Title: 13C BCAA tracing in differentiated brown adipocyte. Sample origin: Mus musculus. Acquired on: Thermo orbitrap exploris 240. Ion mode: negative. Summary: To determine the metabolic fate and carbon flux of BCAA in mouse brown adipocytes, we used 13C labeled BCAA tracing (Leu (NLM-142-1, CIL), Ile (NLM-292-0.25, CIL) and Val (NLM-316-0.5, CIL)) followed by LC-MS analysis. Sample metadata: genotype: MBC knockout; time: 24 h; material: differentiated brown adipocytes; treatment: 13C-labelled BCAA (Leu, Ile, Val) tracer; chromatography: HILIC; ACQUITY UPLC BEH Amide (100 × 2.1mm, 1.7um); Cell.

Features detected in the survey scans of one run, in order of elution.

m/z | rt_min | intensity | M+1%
202.067 | 5.22 | 1.7e5 | -
202.027 | 5.22 | 1.3e5 | -
292.036 | 5.22 | 1.1e5 | -
136.892 | 5.22 | 9.1e4 | -
88.004 | 5.22 | 8.7e4 | -
372.177 | 5.22 | 8.6e4 | -
392.068 | 5.22 | 6.9e4 | -
322.077 | 5.23 | 8.3e5 | -
202.073 | 5.23 | 7.0e5 | -
155.002 | 5.23 | 6.8e5 | -
88.040 | 5.23 | 6.7e5 | -
202.074 | 5.23 | 5.1e5 | -
276.062 | 5.23 | 5.0e5 | -
203.074 | 5.23 | 4.8e5 | -
219.101 | 5.23 | 3.0e5 | -
202.070 | 5.23 | 2.6e5 | -
278.059 | 5.23 | 2.1e5 | -
203.087 | 5.23 | 2.1e5 | -
146.082 | 5.23 | 2.0e5 | -
379.172 | 5.23 | 1.7e5 | -
179.038 | 5.23 | 1.7e5 | -
244.100 | 5.23 | 1.6e5 | -
202.092 | 5.23 | 1.4e5 | -
364.124 | 5.23 | 1.2e5 | -
358.065 | 5.23 | 1.0e5 | -
305.097 | 5.23 | 7.5e4 | -
135.104 | 5.24 | 8.1e5 | 10
160.062 | 5.24 | 5.0e5 | -
202.086 | 5.24 | 4.3e5 | 18
202.088 | 5.24 | 3.7e5 | 20
139.026 | 5.24 | 1.0e5 | -
138.112 | 5.24 | 7.5e4 | -
232.095 | 5.24 | 7.3e4 | -
222.135 | 5.26 | 5.5e5 | -
294.097 | 5.26 | 2.8e5 | -
278.119 | 5.26 | 1.1e5 | -
376.100 | 5.26 | 1.1e5 | -
318.104 | 5.26 | 7.5e4 | -
219.978 | 5.29 | 1.5e5 | -
92.034 | 5.30 | 9.2e5 | -
283.078 | 5.30 | 6.8e5 | 13
256.060 | 5.30 | 1.8e5 | 12
192.959 | 5.30 | 1.3e5 | -
116.973 | 5.30 | 8.9e4 | -
119.947 | 5.31 | 2.4e5 | -
307.112 | 5.33 | 4.8e5 | 15
124.984 | 5.33 | 4.5e5 | -
279.058 | 5.33 | 3.9e5 | -
306.077 | 5.33 | 3.0e5 | -
351.102 | 5.33 | 2.7e5 | 15
252.039 | 5.33 | 2.4e5 | -
184.032 | 5.33 | 2.4e5 | -
144.030 | 5.33 | 2.2e5 | -
254.036 | 5.33 | 1.6e5 | -
354.074 | 5.33 | 1.3e5 | -
172.958 | 5.33 | 1.3e5 | -
281.055 | 5.33 | 1.3e5 | -
157.013 | 5.33 | 1.1e5 | -
357.048 | 5.33 | 1.1e5 | -
238.083 | 5.33 | 1.0e5 | -
247.014 | 5.33 | 7.2e4 | -
308.048 | 5.33 | 6.8e4 | -
335.067 | 5.34 | 1.8e5 | 19
185.013 | 5.34 | 1.8e5 | -
230.047 | 5.37 | 2.6e5 | -
233.021 | 5.37 | 2.3e5 | -
179.038 | 5.37 | 1.2e5 | -
290.056 | 5.37 | 1.0e5 | -
206.002 | 5.37 | 7.5e4 | -
306.033 | 5.38 | 2.1e5 | -
150.040 | 5.38 | 1.1e5 | -
388.036 | 5.38 | 1.0e5 | -
296.099 | 5.40 | 1.4e5 | -
227.067 | 5.40 | 1.0e5 | -
92.034 | 5.41 | 1.1e6 | -
355.073 | 5.41 | 4.9e5 | 16
396.087 | 5.41 | 3.6e5 | 17
431.059 | 5.41 | 1.6e5 | 25
146.046 | 5.41 | 1.6e5 | -
139.026 | 5.41 | 1.2e5 | -
418.069 | 5.41 | 1.2e5 | -
203.023 | 5.41 | 1.1e5 | -
437.076 | 5.41 | 1.0e5 | -
369.068 | 5.41 | 8.6e4 | -
667.191 | 5.41 | 8.3e4 | -
91.031 | 5.42 | 1.9e5 | -
371.046 | 5.42 | 9.7e4 | -
171.028 | 5.42 | 8.3e4 | -
247.014 | 5.42 | 7.7e4 | -
513.063 | 5.42 | 7.5e4 | -
453.050 | 5.42 | 7.0e4 | -
88.004 | 5.44 | 1.4e5 | -
201.026 | 5.45 | 7.4e5 | 6
235.974 | 5.45 | 8.6e4 | -
299.006 | 5.47 | 2.9e5 | 10
174.992 | 5.47 | 2.1e5 | -
102.020 | 5.47 | 1.8e5 | -
143.991 | 5.47 | 1.3e5 | -
283.029 | 5.47 | 1.2e5 | -
381.009 | 5.47 | 1.0e5 | -
